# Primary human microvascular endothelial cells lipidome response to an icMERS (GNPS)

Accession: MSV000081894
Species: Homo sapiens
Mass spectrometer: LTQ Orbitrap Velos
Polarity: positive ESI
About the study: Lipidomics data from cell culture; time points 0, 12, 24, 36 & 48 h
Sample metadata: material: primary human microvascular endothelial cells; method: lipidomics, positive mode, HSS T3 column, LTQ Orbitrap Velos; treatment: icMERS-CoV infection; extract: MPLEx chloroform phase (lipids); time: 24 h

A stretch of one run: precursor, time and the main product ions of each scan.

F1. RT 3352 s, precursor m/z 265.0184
265.0192	100
248.9879	3

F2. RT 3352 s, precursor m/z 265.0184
247.2376	100
236.2460	4
233.1202	5
229.1024	6
219.9158	3
219.2563	6
205.1974	8
191.1973	7
165.1719	3
163.1339	10
149.1643	14
143.1599	3
121.0527	4
109.0584	6
101.0247	3
97.1171	2

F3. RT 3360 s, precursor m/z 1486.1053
1467.7310	3
1443.0540	5
1428.1631	5
1427.2451	12
1425.0043	4
1170.2023	3
1125.5662	3
963.5250	4
951.6354	8
935.4867	2
901.7350	5
820.4163	4
803.7524	8
794.7271	10
782.7870	9
770.6491	11
768.5638	99
761.6410	3
744.8565	2
737.8342	2
732.6863	15
719.3435	10
718.5815	100
706.6267	6
667.4116	3
482.2731	6

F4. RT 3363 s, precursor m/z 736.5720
186.0770	11
185.0762	24
184.0727	100
124.9994	3

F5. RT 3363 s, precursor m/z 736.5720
186.0747	11
185.0650	26
184.0933	100

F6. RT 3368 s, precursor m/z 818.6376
760.6464	29
759.6069	22
758.8552	3
677.5665	55
633.6016	50
632.6817	4
631.6611	4
552.3834	11
184.0489	100

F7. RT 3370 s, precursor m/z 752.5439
735.6255	4
734.5854	56
733.6671	4
652.5983	2
651.5588	3
611.6244	20
467.5244	3
392.2937	58
391.2749	100
390.3107	59
389.3527	21
388.3186	24
387.3021	13
369.3679	4
368.3751	10
366.2941	28
365.2772	58
364.3336	46
363.3283	17
362.2928	22
361.3032	14
311.2940	2
302.2751	3
184.1214	2

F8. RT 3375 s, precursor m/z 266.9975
267.2867	20
267.2097	1
267.0161	12
266.2835	100
266.2118	1
266.1855	1
266.0190	11

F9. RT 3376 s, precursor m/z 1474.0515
1415.2821	24
1412.1213	7
1110.8650	7
838.7709	5
836.7468	4
810.8496	9
777.5811	2
770.8593	2
768.6465	58
756.5482	5
751.5599	3
750.6982	100
744.6492	14
724.6472	79
722.7709	13
718.5968	5
714.5760	5
706.9323	22
706.2311	18
688.8232	8
583.5745	9
510.4475	4
364.3520	31
362.1661	4
317.1927	3

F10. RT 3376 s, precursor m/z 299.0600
241.0476	85
120.8361	100
114.0665	89
113.0784	86

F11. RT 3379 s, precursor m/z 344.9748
329.3336	42
327.3651	100
310.2148	44
274.7084	20
272.3110	11
267.0473	12
257.2580	10
247.2991	36
239.1379	33
203.1494	40
189.1771	20
174.1665	18
173.1954	21
151.1876	14

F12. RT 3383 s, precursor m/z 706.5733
706.5784	53
650.5065	3
420.2768	2
268.2968	2
267.2788	3
266.2824	32
184.0832	100

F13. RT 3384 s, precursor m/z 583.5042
565.5712	13
528.3243	3
527.3578	100
509.5035	3
491.4763	4
471.3792	7
285.2678	3
279.2595	19
269.1888	4

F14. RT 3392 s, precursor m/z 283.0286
268.9941	12
267.0158	100
266.0196	59

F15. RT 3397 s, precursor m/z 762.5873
385.2369	2
378.3932	7
186.0578	11
185.0634	29
184.0574	100

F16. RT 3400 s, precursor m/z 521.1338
502.4974	4
282.2783	20
265.2712	9
264.2677	100
256.2627	3
252.2679	10

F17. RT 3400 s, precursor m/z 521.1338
505.1295	5
503.5427	37
502.5461	78
491.5534	6
490.5537	13
283.2404	3
282.3012	10
265.2662	23
264.3053	100
256.3166	5

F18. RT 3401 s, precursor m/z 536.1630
503.1065	3
415.0355	52
359.0273	11
355.0688	3
344.9753	16
341.0165	15
326.9648	13
299.0608	71
281.0502	100
239.0945	4
225.0424	3
223.0630	10
221.0836	14
167.0549	6
149.0444	47
147.0652	16

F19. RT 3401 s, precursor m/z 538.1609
505.1034	5
417.0335	97
416.0361	15
415.0350	12
361.0250	16
360.0264	3
359.0257	6
357.0643	3
346.9725	22
345.9751	5
344.9749	9
343.0135	22
342.0152	6
341.0156	10
328.9619	16
327.9673	6
326.9644	6
301.0579	75
300.0610	30
299.0605	58
283.0473	100
282.0506	40
281.0500	90
239.0925	6
225.0555	7
223.0639	11
222.0842	4
221.0831	17
187.8690	2
167.0545	8
151.0410	20
150.0433	9
149.0443	75
148.0641	2
147.0651	24

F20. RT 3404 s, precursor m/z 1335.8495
1318.0409	84
1132.7466	27
1074.1716	16
1052.8777	17
1045.7849	16
990.5899	19
970.8559	38
969.5700	19
952.8976	29
925.6518	24
811.6474	66
810.6655	25
808.7037	30
798.8137	71
796.7337	31
795.7048	20
794.9422	19
792.7598	18
787.7191	25
786.6375	100
773.5797	17
772.6910	16
770.6989	47
768.7095	42
760.6210	21
756.7169	26
755.7573	30
733.5323	27
652.8990	18
646.8076	26
629.0765	18
628.3344	25
610.6925	31
550.6649	24
393.3963	17
304.1993	21

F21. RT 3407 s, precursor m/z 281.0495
281.0502	100
265.0179	1

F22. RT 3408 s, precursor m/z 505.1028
487.5376	97
486.5534	16
463.5018	4
448.5202	18
447.4841	6
446.3776	13
445.4240	18
431.5305	4
416.9602	66
415.2168	4
377.4081	15
361.4302	5
359.7381	5
343.0735	16
340.9941	10
301.1141	28
300.1464	5
299.1449	32
283.0547	100
282.0963	45
281.1012	66
267.2664	6
266.3004	11
248.2797	4
240.0967	3
239.2368	4
237.2882	3
235.1461	4
223.2760	4
222.2221	7
221.1969	16
179.1957	4
165.1752	4
153.1560	4
151.1509	7
123.1498	8

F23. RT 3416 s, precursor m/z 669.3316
652.3474	100
651.7219	35
650.2890	4
339.9874	31
295.9117	2
295.2724	96
277.2695	10

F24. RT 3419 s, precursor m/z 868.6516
851.8200	14
850.7711	7
810.6865	51
809.7222	5
808.7148	3
683.7006	100
683.0853	6
369.3419	6
309.2837	3
307.3098	6

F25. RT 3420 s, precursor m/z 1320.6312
1303.2699	6
1275.0588	5
1184.6312	4
1158.8671	4
1117.9243	100
1116.8912	44
1116.2010	21
1114.9453	4
1064.9099	3
1053.0430	7
997.1461	3
993.7109	3
976.8914	7
955.9081	32
954.8945	19
953.9974	12
837.7757	5
832.7211	5
811.6646	35
810.7191	57
793.8402	8
783.6936	6
780.5771	6
760.6352	10
631.5376	6
630.7343	57
629.7661	33
628.7126	14
612.8327	7
611.9680	14
610.6813	12
604.0030	3
559.7888	4
510.5685	9
409.3328	4
266.2546	3

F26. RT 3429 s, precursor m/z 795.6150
737.5906	13
655.6675	36
654.7005	12
653.7256	4
613.6417	3
186.0645	2
185.0759	8
184.0664	100

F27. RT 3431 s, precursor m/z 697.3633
680.4213	85
679.6360	100
678.5920	25
662.6252	22
661.6334	11
641.5715	36
640.6309	7
639.4650	14
637.1039	5
634.7198	5
633.8225	7
623.9540	15
621.7637	6
599.5596	31
595.4937	8
594.0695	4
593.1186	6
581.5900	6
577.4847	6
573.6064	36
566.5721	5
556.4380	8
537.4533	8
475.2295	10
452.4070	15
441.2759	5
438.4241	14
424.3913	7
363.1784	5
340.0845	20
323.9779	6
323.3295	65
284.3274	25
241.2564	6
209.2064	5
190.1188	5

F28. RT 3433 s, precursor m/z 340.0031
340.0037	100
309.9931	2
276.0419	55
263.0109	3
248.0111	1
230.0202	4
218.9843	6
216.9886	3
196.9827	10
168.9877	2
130.9910	58
124.0220	3
121.0187	5
118.9905	1
107.0535	1
105.0236	4
104.0159	4
91.0080	5

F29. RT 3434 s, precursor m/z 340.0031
323.3676	10
322.3809	24
317.0439	4
276.0267	100
263.0457	28
248.3142	5
219.0450	14
197.0859	3
131.0643	9
121.1019	6
104.0718	16

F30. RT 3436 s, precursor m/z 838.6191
653.5836	10
186.0660	8
185.0431	25
184.0909	100

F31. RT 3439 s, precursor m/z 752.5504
734.6776	38
733.8380	3
611.6241	100
394.3170	6
393.3388	10
392.3232	17
391.3192	11
390.3306	86
389.3989	16
388.3599	19
387.3677	8
366.3220	23
365.3187	49
364.3370	43
363.3839	23
362.3701	4
361.3165	5
360.2936	3
185.0878	2
184.1174	4

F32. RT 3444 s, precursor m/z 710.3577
693.7195	41
692.8645	100
691.6943	39
680.6384	11
678.9034	8
675.4446	25
667.6386	19
666.7771	14
665.5380	11
654.5793	96
653.6015	46
652.8528	36
647.7906	11
624.6244	9
607.5176	9
597.5466	13
591.5608	9
542.2940	8
535.0629	10
482.4476	12
440.2574	9
426.4415	10
421.5099	9
407.3567	9
386.6871	8
354.4380	10
350.3177	10
311.3789	35
297.3161	59
292.2758	8
267.3107	58
266.3044	41
264.2994	9
255.1735	18
227.2171	10
199.1763	14

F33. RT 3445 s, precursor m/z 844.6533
659.5940	15
309.2778	82
307.2644	2
283.2620	5
281.2465	71
184.0728	100
124.9991	3
95.0844	2

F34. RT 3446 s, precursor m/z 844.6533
826.7766	2
786.6936	14
785.6973	3
703.5988	12
659.5922	100
657.6081	3
309.2834	24
281.2548	17
184.1141	5

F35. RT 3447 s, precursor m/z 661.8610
643.6851	4
606.4373	40
605.4567	100
550.4466	5
549.3805	11

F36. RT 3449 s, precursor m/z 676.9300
660.4868	14
659.6896	33
658.7065	60
641.6348	6
640.5826	6
632.6947	3
631.7548	8
630.8854	8
621.3842	100
619.7483	3
618.7015	6
617.6833	3
616.7416	5
613.6577	4
593.5018	7
578.6259	3
574.5994	4
565.3505	9
547.3723	3
537.3898	4
535.6069	3
533.4004	4
522.5720	2
477.4997	3
393.4538	3
392.3497	6
391.3971	3
369.4143	9
367.2734	4
365.3076	3
364.3724	22
313.3539	5
309.2566	4
291.2439	3
283.3382	5
184.0784	7

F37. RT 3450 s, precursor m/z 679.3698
662.2327	100
660.5447	3
623.4511	12
567.4200	3
323.2882	51
322.0085	63
305.3052	12

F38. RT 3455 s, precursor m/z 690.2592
670.3892	5
634.4084	21
633.4048	20
621.7175	3
578.3455	16
577.3386	10
512.3344	5
376.4493	3
373.8961	4
314.9733	4
305.7887	3
283.2606	7
274.2039	3
231.1744	8
227.1991	7
184.0727	100
97.1009	6

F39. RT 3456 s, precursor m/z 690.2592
681.0750	3
673.5530	16
672.7159	50
671.7389	34
658.7253	3
654.7832	6
645.6301	3
634.5063	75
633.4491	100
630.7017	5
629.7441	7
616.8427	3
615.8579	3
611.7662	3
578.5203	9
577.5705	6
568.4921	4
567.4694	3
563.0309	4
549.6651	60
546.5447	2
512.4760	3
511.6059	4
500.4302	3
450.5035	3
443.4300	3
441.2924	3
379.4441	3
377.3669	13
376.4248	3
364.4216	7
351.3770	4
304.0253	13
293.3061	3
283.3506	5
184.0851	18

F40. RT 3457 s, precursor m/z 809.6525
791.7573	6
751.4901	7
750.5450	26
749.5565	21
626.7127	4
185.0956	3
184.0617	100
